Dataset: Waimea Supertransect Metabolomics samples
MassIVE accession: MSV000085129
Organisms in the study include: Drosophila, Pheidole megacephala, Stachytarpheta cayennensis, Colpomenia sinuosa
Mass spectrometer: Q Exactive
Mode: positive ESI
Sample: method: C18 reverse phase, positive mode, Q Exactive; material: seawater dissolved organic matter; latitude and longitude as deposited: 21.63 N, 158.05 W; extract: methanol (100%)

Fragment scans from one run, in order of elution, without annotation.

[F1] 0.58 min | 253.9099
• (76.0616, 2)
• (90.9772, 100)
• (93.9605, 2)
• (169.9907, 2)
• (225.9147, 16)
• (235.9025, 2)
• (238.1451, 2)
• (239.1012, 2)

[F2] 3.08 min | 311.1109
• (89.0603, 44)
• (133.0651, 40)
• (163.0759, 32)
• (205.0850, 36)
• (229.0865, 32)
• (233.0807, 36)
• (247.0965, 45)
• (275.1269, 36)
• (293.1040, 55)
• (311.1108, 100)

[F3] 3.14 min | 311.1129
• (173.0966, 43)
• (187.1120, 45)
• (205.0858, 37)
• (233.0807, 50)
• (247.0963, 49)
• (247.1335, 35)
• (265.1076, 36)
• (275.0920, 41)
• (293.1039, 69)
• (311.1111, 100)

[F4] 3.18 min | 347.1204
• (166.0504, 13)
• (192.1751, 18)
• (226.0857, 15)
• (287.1020, 21)
• (301.1161, 22)
• (315.0986, 14)
• (315.1352, 15)
• (329.1081, 15)
• (329.1437, 15)
• (347.1205, 100)

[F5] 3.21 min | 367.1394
• (173.0970, 26)
• (201.0916, 24)
• (243.1023, 29)
• (289.1094, 28)
• (303.1244, 45)
• (317.1110, 24)
• (331.1188, 39)
• (335.1200, 31)
• (349.1319, 53)
• (367.1369, 100)

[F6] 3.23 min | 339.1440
• (173.0959, 80)
• (201.0914, 71)
• (215.1060, 68)
• (229.1221, 71)
• (247.0965, 73)
• (261.1143, 68)
• (275.1264, 75)
• (303.1251, 89)
• (321.1005, 98)
• (321.1355, 100)

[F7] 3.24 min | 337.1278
• (164.0709, 72)
• (231.1001, 63)
• (245.1160, 54)
• (259.0985, 57)
• (273.1132, 88)
• (291.1230, 45)
• (305.1122, 75)
• (307.0720, 58)
• (308.0793, 44)
• (319.1210, 100)

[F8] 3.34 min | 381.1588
• (257.1172, 29)
• (271.1341, 29)
• (299.1283, 34)
• (303.1249, 32)
• (317.1392, 37)
• (345.1335, 25)
• (349.1360, 28)
• (363.1083, 27)
• (363.1463, 47)
• (381.1562, 100)

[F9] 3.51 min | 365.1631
• (227.1065, 27)
• (255.1376, 31)
• (269.1177, 27)
• (287.1287, 32)
• (301.1097, 26)
• (301.1447, 34)
• (329.1384, 27)
• (347.1139, 35)
• (347.1495, 60)
• (365.1596, 100)

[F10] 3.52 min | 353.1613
• (147.0443, 39)
• (215.1072, 41)
• (257.1169, 35)
• (275.0927, 36)
• (275.1278, 32)
• (289.1444, 38)
• (317.1392, 35)
• (335.1155, 33)
• (335.1497, 47)
• (353.1577, 100)

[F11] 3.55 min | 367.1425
• (199.1115, 39)
• (201.0907, 41)
• (215.1073, 40)
• (243.1015, 47)
• (257.1179, 42)
• (289.1083, 43)
• (303.1231, 40)
• (331.1548, 41)
• (349.1292, 59)
• (367.1380, 100)

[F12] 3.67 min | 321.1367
• (173.0961, 30)
• (201.0907, 26)
• (215.1066, 35)
• (243.1001, 30)
• (257.1173, 28)
• (261.1105, 32)
• (275.1288, 35)
• (303.1249, 38)
• (303.1606, 30)
• (321.1349, 100)

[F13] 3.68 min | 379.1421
• (277.1189, 39)
• (301.1116, 43)
• (315.1602, 43)
• (319.1264, 64)
• (337.1380, 39)
• (343.1551, 35)
• (347.1211, 60)
• (361.1304, 49)
• (361.1668, 57)
• (379.1374, 100)

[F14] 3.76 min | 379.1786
• (173.0962, 43)
• (241.1230, 51)
• (245.0917, 44)
• (255.1015, 52)
• (301.1119, 54)
• (315.1600, 56)
• (319.1274, 100)
• (347.1208, 68)
• (361.1678, 77)
• (379.1766, 85)

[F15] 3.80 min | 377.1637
• (271.1335, 23)
• (299.0928, 22)
• (299.1282, 26)
• (313.1442, 27)
• (317.1399, 22)
• (331.1541, 19)
• (341.1389, 21)
• (359.1494, 44)
• (359.1865, 20)
• (377.1594, 100)

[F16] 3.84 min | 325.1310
• (154.1228, 100)
• (171.1493, 61)
• (187.1120, 67)
• (205.0861, 60)
• (205.1224, 76)
• (219.1013, 57)
• (233.1173, 63)
• (247.0967, 90)
• (247.1336, 58)
• (325.1295, 78)

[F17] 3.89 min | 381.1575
• (175.0758, 39)
• (201.0909, 46)
• (243.1017, 45)
• (257.1171, 42)
• (303.1233, 52)
• (317.1398, 36)
• (321.1345, 40)
• (349.1300, 40)
• (363.1438, 50)
• (381.1524, 100)

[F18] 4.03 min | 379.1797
• (227.1057, 40)
• (241.1225, 37)
• (255.1387, 40)
• (259.1334, 35)
• (301.1440, 59)
• (315.1279, 37)
• (319.1546, 37)
• (343.1540, 38)
• (361.1646, 63)
• (379.1749, 100)

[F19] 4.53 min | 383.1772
• (145.1017, 62)
• (173.0970, 71)
• (187.1122, 61)
• (189.0909, 76)
• (196.1698, 79)
• (217.0868, 66)
• (217.1217, 84)
• (231.1027, 79)
• (245.1176, 100)
• (273.1128, 62)

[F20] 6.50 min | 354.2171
• (178.1205, 5)
• (192.0997, 15)
• (318.2404, 100)
• (354.2172, 27)

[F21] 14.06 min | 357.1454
• (90.9773, 37)
• (124.0871, 6)
• (220.8670, 7)
• (220.9348, 38)
• (260.8630, 5)
• (269.8983, 4)
• (288.9214, 11)
• (292.8897, 6)
• (310.9004, 25)
• (357.1474, 100)
